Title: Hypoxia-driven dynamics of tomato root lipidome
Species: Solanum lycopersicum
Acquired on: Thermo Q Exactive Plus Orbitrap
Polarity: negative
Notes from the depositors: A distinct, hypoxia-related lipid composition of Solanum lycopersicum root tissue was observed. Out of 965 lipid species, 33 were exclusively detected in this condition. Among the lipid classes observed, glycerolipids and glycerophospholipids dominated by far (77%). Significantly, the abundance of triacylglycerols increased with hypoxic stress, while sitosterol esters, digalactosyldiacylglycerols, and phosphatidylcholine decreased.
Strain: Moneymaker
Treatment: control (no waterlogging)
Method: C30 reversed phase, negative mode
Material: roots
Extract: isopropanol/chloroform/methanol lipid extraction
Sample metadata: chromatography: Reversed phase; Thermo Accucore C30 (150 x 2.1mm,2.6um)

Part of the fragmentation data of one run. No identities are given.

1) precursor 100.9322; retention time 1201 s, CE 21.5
strong (>30%): 100.932
weak (<5%): 68.957

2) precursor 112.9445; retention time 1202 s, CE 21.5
strong (>30%): 68.994
weak (<5%): 59.049 69.990

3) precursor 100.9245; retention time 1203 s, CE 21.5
strong (>30%): 99.924 100.924 100.932
medium (5-30%): 100.944
weak (<5%): 100.965

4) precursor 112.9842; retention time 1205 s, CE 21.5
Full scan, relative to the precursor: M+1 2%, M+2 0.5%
strong (>30%): 68.994
medium (5-30%): 112.984
weak (<5%): 70.210

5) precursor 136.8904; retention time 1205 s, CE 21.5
strong (>30%): 68.960 136.891
medium (5-30%): 93.033 93.044
weak (<5%): 52.062 103.935

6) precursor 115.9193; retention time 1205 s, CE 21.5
strong (>30%): 115.919
medium (5-30%): 99.924

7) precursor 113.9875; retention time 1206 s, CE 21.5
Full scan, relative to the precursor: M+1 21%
strong (>30%): 68.994 69.998
medium (5-30%): 97.930 113.988
weak (<5%): 62.070 87.874

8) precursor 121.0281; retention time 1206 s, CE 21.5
strong (>30%): 121.028
medium (5-30%): 52.957 70.896 70.900
weak (<5%): 83.010

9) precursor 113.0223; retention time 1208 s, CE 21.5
strong (>30%): 68.994
weak (<5%): 59.049 70.175

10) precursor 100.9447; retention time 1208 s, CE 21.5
strong (>30%): 70.087 100.944
weak (<5%): 80.020 91.993

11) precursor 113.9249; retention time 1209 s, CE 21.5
strong (>30%): 68.994 69.998 113.925
medium (5-30%): 97.930
weak (<5%): 53.042 64.028

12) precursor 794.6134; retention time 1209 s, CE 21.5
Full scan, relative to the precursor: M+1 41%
strong (>30%): 112.984
medium (5-30%): 68.994
weak (<5%): 92.052 98.856 148.921 250.086 355.839 645.794

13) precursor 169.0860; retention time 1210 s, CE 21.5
strong (>30%): 125.096 169.086
medium (5-30%): 59.003 128.058

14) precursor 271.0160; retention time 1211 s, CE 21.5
strong (>30%): 112.984
medium (5-30%): 139.817 218.923

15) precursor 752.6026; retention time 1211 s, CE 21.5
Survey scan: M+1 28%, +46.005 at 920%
strong (>30%): 112.984
medium (5-30%): 68.994
weak (<5%): 124.844 328.404 587.406

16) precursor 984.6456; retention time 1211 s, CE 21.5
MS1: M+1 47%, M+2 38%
strong (>30%): 115.919 158.974
medium (5-30%): 100.932
weak (<5%): 71.104 116.927 154.137 252.793

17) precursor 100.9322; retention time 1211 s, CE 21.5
strong (>30%): 99.924 100.924 100.932
weak (<5%): 100.895 100.902

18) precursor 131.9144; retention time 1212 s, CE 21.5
strong (>30%): 115.919
medium (5-30%): 99.924
weak (<5%): 94.059 100.932

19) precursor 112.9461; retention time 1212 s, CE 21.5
strong (>30%): 68.994
weak (<5%): 59.049

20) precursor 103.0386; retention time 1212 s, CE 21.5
strong (>30%): 57.033 100.925 103.039
medium (5-30%): 59.049

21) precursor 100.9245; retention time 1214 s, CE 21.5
strong (>30%): 99.924 100.924 100.932
medium (5-30%): 100.944

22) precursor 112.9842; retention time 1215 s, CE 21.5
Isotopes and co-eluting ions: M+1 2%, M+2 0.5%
strong (>30%): 68.994
medium (5-30%): 112.984
weak (<5%): 59.049

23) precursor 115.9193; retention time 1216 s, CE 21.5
strong (>30%): 115.919
medium (5-30%): 68.962 99.924
weak (<5%): 68.958

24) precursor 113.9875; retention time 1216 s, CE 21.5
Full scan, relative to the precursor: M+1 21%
strong (>30%): 68.994 69.998
medium (5-30%): 97.930 113.988
weak (<5%): 59.049

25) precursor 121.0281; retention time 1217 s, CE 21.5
strong (>30%): 121.028
medium (5-30%): 71.110
weak (<5%): 54.172 58.147 64.922 82.058 97.266 112.704

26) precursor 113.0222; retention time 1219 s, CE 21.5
strong (>30%): 68.994
weak (<5%): 59.049

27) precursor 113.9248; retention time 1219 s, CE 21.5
strong (>30%): 68.994 69.998 113.925
medium (5-30%): 97.930
weak (<5%): 51.976

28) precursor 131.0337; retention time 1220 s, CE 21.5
strong (>30%): 87.044 99.924 113.925
medium (5-30%): 66.911 85.065

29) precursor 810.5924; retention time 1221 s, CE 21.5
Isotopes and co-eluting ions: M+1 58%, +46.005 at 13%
strong (>30%): 115.919 158.974
medium (5-30%): 100.932
weak (<5%): 74.987 167.006 246.146 401.481 588.164

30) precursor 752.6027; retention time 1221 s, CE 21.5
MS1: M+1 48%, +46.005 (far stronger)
strong (>30%): 112.984
medium (5-30%): 68.994
weak (<5%): 70.989 84.113 126.127 217.768 218.947 383.356 442.447 552.045

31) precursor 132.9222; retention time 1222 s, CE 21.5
strong (>30%): 115.919
medium (5-30%): 100.932 132.922
weak (<5%): 71.098 71.103 116.919

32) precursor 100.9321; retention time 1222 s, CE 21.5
strong (>30%): 100.932
weak (<5%): 56.013

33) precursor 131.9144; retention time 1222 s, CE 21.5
strong (>30%): 115.919
medium (5-30%): 70.801 99.924 100.932
weak (<5%): 50.852 54.345 57.635 69.720 70.805 77.305 77.753 79.252 121.604

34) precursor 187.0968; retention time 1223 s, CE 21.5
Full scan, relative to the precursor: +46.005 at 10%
strong (>30%): 125.096 187.097
medium (5-30%): 70.930 99.924 113.925 116.927 142.897 143.898 158.892 159.893

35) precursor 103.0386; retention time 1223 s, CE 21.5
strong (>30%): 57.033 100.924
medium (5-30%): 59.049 96.880 103.038

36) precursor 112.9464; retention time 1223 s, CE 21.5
strong (>30%): 68.994
weak (<5%): 59.049

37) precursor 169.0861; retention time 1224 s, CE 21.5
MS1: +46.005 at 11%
strong (>30%): 125.096 169.086
medium (5-30%): 96.870 130.120

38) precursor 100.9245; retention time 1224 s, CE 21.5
strong (>30%): 99.924 100.924 100.932
medium (5-30%): 100.944

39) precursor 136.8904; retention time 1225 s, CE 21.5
strong (>30%): 69.905 136.891
medium (5-30%): 93.033 93.044

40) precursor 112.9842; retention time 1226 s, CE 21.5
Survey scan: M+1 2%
strong (>30%): 68.994
medium (5-30%): 112.984
weak (<5%): 70.116 70.120

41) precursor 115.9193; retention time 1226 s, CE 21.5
strong (>30%): 115.919
medium (5-30%): 99.924

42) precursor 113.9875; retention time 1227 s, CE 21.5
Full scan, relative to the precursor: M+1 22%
strong (>30%): 68.994 69.998
medium (5-30%): 97.930 113.988

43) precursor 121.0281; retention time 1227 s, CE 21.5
strong (>30%): 121.028
medium (5-30%): 71.107 71.111
weak (<5%): 54.144 62.297 72.860 104.388

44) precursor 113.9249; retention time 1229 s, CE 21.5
strong (>30%): 68.994 69.998 113.925
medium (5-30%): 97.930
weak (<5%): 59.049 68.901 85.077

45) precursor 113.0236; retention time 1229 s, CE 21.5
strong (>30%): 68.994
weak (<5%): 59.049

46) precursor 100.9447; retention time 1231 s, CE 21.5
strong (>30%): 100.944
weak (<5%): 76.887

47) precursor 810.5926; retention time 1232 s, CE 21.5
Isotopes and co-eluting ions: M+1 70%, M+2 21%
strong (>30%): 115.919 158.974
medium (5-30%): 100.932
weak (<5%): 70.010 104.106 151.922 169.983 206.959 266.942 760.111

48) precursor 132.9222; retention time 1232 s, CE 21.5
strong (>30%): 115.919
medium (5-30%): 100.932 132.922
weak (<5%): 71.100 100.925 116.919

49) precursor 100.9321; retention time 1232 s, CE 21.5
strong (>30%): 100.932
weak (<5%): 71.933

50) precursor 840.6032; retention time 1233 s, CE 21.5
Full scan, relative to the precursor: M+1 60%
strong (>30%): 115.919 158.974
medium (5-30%): 100.932
weak (<5%): 71.105 74.005 108.850 279.234

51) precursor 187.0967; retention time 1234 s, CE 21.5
strong (>30%): 125.096 158.892 159.893 187.097
medium (5-30%): 97.930 98.938 99.924 113.925 115.920 142.897 143.898 169.110 172.832 174.209 178.980
weak (<5%): 88.053

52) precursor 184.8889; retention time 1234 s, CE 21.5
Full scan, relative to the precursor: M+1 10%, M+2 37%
strong (>30%): 140.899 156.894
medium (5-30%): 60.006 141.090 184.889

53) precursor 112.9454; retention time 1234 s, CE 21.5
strong (>30%): 68.994
weak (<5%): 59.049 69.667

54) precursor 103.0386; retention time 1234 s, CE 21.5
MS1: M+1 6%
strong (>30%): 57.033 100.924 103.039
medium (5-30%): 59.049

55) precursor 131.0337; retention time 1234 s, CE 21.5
strong (>30%): 87.044 99.924 113.925
medium (5-30%): 86.050 131.034

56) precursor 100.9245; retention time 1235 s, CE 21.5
strong (>30%): 100.924
weak (<5%): 69.011

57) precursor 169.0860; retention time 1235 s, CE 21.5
strong (>30%): 125.096 169.085
medium (5-30%): 71.049 89.017 99.990

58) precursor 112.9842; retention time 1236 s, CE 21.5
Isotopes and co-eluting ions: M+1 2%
strong (>30%): 68.994
medium (5-30%): 112.984
weak (<5%): 70.282

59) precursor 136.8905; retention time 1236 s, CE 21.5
strong (>30%): 136.891
medium (5-30%): 93.033 93.044
weak (<5%): 71.102 71.105

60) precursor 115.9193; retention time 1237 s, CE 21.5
strong (>30%): 115.919
medium (5-30%): 99.924
weak (<5%): 70.119

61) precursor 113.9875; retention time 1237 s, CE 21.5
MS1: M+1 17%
strong (>30%): 68.994 69.998
medium (5-30%): 97.930 113.988
weak (<5%): 53.083 59.049

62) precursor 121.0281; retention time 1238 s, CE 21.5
strong (>30%): 121.028
medium (5-30%): 70.732
weak (<5%): 74.651 105.616

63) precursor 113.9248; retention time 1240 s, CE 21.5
strong (>30%): 68.994 69.998 113.925
medium (5-30%): 97.930
weak (<5%): 59.049

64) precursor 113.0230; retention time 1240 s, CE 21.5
strong (>30%): 68.994
weak (<5%): 59.049

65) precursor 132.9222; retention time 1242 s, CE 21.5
strong (>30%): 115.919
medium (5-30%): 100.932 132.922
weak (<5%): 116.920 116.927

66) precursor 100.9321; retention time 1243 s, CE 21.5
strong (>30%): 100.932
weak (<5%): 94.079

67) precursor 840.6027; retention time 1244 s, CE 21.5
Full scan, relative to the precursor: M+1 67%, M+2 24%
strong (>30%): 115.919 158.974
medium (5-30%): 100.932
weak (<5%): 70.998 99.924 116.927 279.233

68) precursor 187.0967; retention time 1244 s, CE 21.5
strong (>30%): 125.096 158.892 159.892 187.097
medium (5-30%): 99.924 113.925 115.919 142.897 143.897 150.834 177.197 178.018
weak (<5%): 106.945

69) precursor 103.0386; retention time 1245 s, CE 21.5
strong (>30%): 57.033 100.924
medium (5-30%): 59.049 103.038

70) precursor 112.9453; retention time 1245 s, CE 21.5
strong (>30%): 68.994
weak (<5%): 59.049

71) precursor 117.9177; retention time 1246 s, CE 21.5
strong (>30%): 99.924 117.918
medium (5-30%): 100.924
weak (<5%): 101.923

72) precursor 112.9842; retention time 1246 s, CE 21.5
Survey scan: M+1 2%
strong (>30%): 68.994
medium (5-30%): 112.984
weak (<5%): 59.049 70.840

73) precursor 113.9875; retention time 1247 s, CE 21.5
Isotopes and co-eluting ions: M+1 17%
strong (>30%): 68.994 69.998
medium (5-30%): 97.930 113.988
weak (<5%): 59.049 80.915

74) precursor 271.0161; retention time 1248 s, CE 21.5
strong (>30%): 70.897 112.984
medium (5-30%): 67.971
